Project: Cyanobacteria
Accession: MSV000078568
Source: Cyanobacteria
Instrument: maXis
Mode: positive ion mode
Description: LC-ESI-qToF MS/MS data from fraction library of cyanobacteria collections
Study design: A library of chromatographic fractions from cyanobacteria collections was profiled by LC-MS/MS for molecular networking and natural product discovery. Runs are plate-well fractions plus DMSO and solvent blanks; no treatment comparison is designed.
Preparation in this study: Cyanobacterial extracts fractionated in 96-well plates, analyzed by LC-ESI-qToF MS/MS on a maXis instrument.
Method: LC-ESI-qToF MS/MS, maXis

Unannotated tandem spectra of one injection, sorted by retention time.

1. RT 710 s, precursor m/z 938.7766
MEDIUM (8 to 33%) at m/z 159.0040	403.3236	431.0196	499.0271	520.5881	555.6265	567.0410	626.6873	635.0364	703.0495	935.7998	937.0651.
STRONG (over 33%) at m/z 227.0081	363.0173.

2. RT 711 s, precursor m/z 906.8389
MEDIUM (8 to 33%) at m/z 555.5180	556.5165	581.5107	582.5135	587.5600	613.5558	771.2466.
STRONG (over 33%) at m/z 227.0655	363.1110	431.1290	537.4958	538.5001	631.5709	635.1984.

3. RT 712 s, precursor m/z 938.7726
MEDIUM (8 to 33%) at m/z 159.0421	295.0916	339.2598	477.5107	489.1133	499.1602	527.5056	567.1729	635.2036	703.2192	813.2006.
STRONG (over 33%) at m/z 227.0640	363.1100	431.1297.

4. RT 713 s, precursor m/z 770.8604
WEAK (up to 8%) at m/z 262.1951	277.2867	291.2967	295.0879	457.5591	705.2621.
MEDIUM (8 to 33%) at m/z 159.0452	228.0774	363.1091	567.1749	635.1974.
STRONG (over 33%) at m/z 227.0653	431.1335	499.1581.

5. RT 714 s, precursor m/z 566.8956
WEAK (up to 8%) at m/z 91.0198	201.1656	332.9965	438.4174	565.2825	566.8876.
MEDIUM (8 to 33%) at m/z 295.0835	499.1594	522.8221	564.8958.
STRONG (over 33%) at m/z 159.0441	227.0647	363.1100	431.1326.

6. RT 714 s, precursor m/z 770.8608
WEAK (up to 8%) at m/z 312.0829	363.1582	729.6906	768.8859	768.9246.
MEDIUM (8 to 33%) at m/z 159.0423	499.1528	567.1761	635.1990	636.1854	703.2113.
STRONG (over 33%) at m/z 227.0654	363.1086	431.1304.

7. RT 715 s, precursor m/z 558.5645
STRONG (over 33%) at m/z 218.9728	227.0071	286.9810	295.0184	328.3105	352.9812	353.0480	363.0163	422.9770	435.0059	526.5243	555.5751	556.0000	556.5969.

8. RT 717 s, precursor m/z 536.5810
WEAK (up to 8%) at m/z 158.9633	270.2829	270.3142	282.2780	363.2480	422.9337	453.7911	520.5391	520.5755	533.3216	533.4507	533.8376.
MEDIUM (8 to 33%) at m/z 284.2915.
STRONG (over 33%) at m/z 536.5752.

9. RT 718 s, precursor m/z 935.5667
MEDIUM (8 to 33%) at m/z 388.8488	430.9162	494.5645	503.2439	505.2556	566.8873	607.2454	634.8729	650.2967	693.2993	770.8494.
STRONG (over 33%) at m/z 226.9494	504.2484	935.5580.

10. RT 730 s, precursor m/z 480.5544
STRONG (over 33%) at m/z 188.1287	242.2792	441.1181	462.4895	477.4531	478.4710.

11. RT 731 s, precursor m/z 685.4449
STRONG (over 33%) at m/z 685.4357.

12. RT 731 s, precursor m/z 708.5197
WEAK (up to 8%) at m/z 383.1413	440.2039	608.3950.
MEDIUM (8 to 33%) at m/z 439.1981	496.2637	497.2683	552.3299	553.3288	607.3880	665.4582.
STRONG (over 33%) at m/z 495.2614	551.3278	663.4494	664.4542.

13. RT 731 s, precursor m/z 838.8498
WEAK (up to 8%) at m/z 227.9557	685.4256	800.8565.
MEDIUM (8 to 33%) at m/z 158.9633	294.9348	362.9266	430.9108	498.9042	566.8894	567.8970	634.8754	702.8591	770.8530.
STRONG (over 33%) at m/z 226.9502.

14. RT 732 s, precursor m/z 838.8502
WEAK (up to 8%) at m/z 90.9809	175.0322	566.9351	770.8561.
MEDIUM (8 to 33%) at m/z 158.9623	175.1226	227.9537	362.9224	430.9126	498.8987	566.8888	634.8706	702.8621.
STRONG (over 33%) at m/z 226.9491.

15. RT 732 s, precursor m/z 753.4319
WEAK (up to 8%) at m/z 72.0205	218.1410	388.9395	430.9107	548.9545	580.7520	685.6108	723.9417	726.4930.
MEDIUM (8 to 33%) at m/z 226.9499	687.4370	688.4444.
STRONG (over 33%) at m/z 685.4338	686.4359.

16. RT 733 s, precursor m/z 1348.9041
WEAK (up to 8%) at m/z 226.9461	362.9211	702.8566.
MEDIUM (8 to 33%) at m/z 687.4399.
STRONG (over 33%) at m/z 685.4344	686.4353.

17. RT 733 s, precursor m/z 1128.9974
WEAK (up to 8%) at m/z 158.9597	201.1249	363.9312	430.9053	462.8542	464.5097	469.5324	1030.7711	1059.7919.
MEDIUM (8 to 33%) at m/z 226.9461	362.9243	467.5372	468.5341.
STRONG (over 33%) at m/z 466.5320.

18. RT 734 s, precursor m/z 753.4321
WEAK (up to 8%) at m/z 90.9829	94.0618	94.0902	278.1536	375.7741	536.3840	685.8130	686.5169.
MEDIUM (8 to 33%) at m/z 226.9480	687.4329	688.4368	753.4248.
STRONG (over 33%) at m/z 685.4331	686.4368.

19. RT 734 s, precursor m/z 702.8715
WEAK (up to 8%) at m/z 159.9669	383.1349	431.9149.
MEDIUM (8 to 33%) at m/z 362.9270	498.9006	551.3235	566.8917	663.4532	686.4285	700.5859.
STRONG (over 33%) at m/z 158.9622	226.9491	430.9124	495.2629.

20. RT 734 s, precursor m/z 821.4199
WEAK (up to 8%) at m/z 155.1255	158.9672	162.1111	366.8916	430.9412	537.5739	566.8698	686.6527	781.0585.
MEDIUM (8 to 33%) at m/z 162.1277	226.9506	687.4379.
STRONG (over 33%) at m/z 685.4331	686.4362.

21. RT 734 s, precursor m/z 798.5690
MEDIUM (8 to 33%) at m/z 137.1072	138.1201	158.9691	294.9315	362.9183	365.0639	430.9198	592.8157	596.8346	662.7904.
STRONG (over 33%) at m/z 136.1099	226.9500	685.4311	686.4365.

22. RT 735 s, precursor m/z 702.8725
MEDIUM (8 to 33%) at m/z 294.9387	362.9242	431.9145	439.1997	495.2626	551.3209	566.8923	634.8734	685.4330.
STRONG (over 33%) at m/z 158.9626	226.9509	430.9135	498.8979	663.4468.

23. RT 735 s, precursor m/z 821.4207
WEAK (up to 8%) at m/z 142.1209	161.1079	242.9284	294.9463	430.2650	430.9135	547.9529	620.0077	683.8427	683.9780.
MEDIUM (8 to 33%) at m/z 226.9512	687.4453.
STRONG (over 33%) at m/z 685.4357	686.4371.

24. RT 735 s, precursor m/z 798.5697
MEDIUM (8 to 33%) at m/z 120.0848	133.0912	158.9652	216.9236	369.8149	430.9122	498.9021	560.5857	592.8059	686.4390.
STRONG (over 33%) at m/z 136.1112	137.1064	226.9503	685.4287.

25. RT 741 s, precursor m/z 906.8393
MEDIUM (8 to 33%) at m/z 158.9619	294.9418	362.9237	430.9115	494.5716	498.8985	566.8936	704.8583	838.8343	904.5492.
STRONG (over 33%) at m/z 226.9490	634.8735	702.8649	770.8502.

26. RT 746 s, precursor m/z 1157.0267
WEAK (up to 8%) at m/z 362.9285	640.7638.
MEDIUM (8 to 33%) at m/z 158.9622	226.9510	349.7317	430.9141	513.2003	542.9821	634.8796	880.8442	1092.7190	1157.0145.
STRONG (over 33%) at m/z 494.5611	495.5653.

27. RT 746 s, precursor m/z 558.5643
MEDIUM (8 to 33%) at m/z 158.9627	216.9143	226.9465	227.9530	285.0373	299.2082	352.8914	354.8911	430.9018	514.1975	555.7787	555.8511	556.5663.
STRONG (over 33%) at m/z 558.5563.

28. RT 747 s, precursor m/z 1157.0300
WEAK (up to 8%) at m/z 558.8563	600.2923.
MEDIUM (8 to 33%) at m/z 158.9641	226.9531	430.9089	496.5716	501.5310	1023.7493	1072.8052	1076.7920	1111.7321	1157.0262.
STRONG (over 33%) at m/z 494.5643	495.5644.

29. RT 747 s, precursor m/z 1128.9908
MEDIUM (8 to 33%) at m/z 226.9517	362.9304	379.9179	430.9156	447.9057	468.5363	498.9058	566.8823	583.8027	1030.1530	1032.7035	1042.8044.
STRONG (over 33%) at m/z 466.5317	467.5367.

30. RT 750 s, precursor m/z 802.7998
MEDIUM (8 to 33%) at m/z 146.1136	158.9629	227.9498	242.9206	243.9469	362.9243	377.0494	430.9122	431.9199	498.9045	566.8896	634.8766	702.8620.
STRONG (over 33%) at m/z 226.9499.
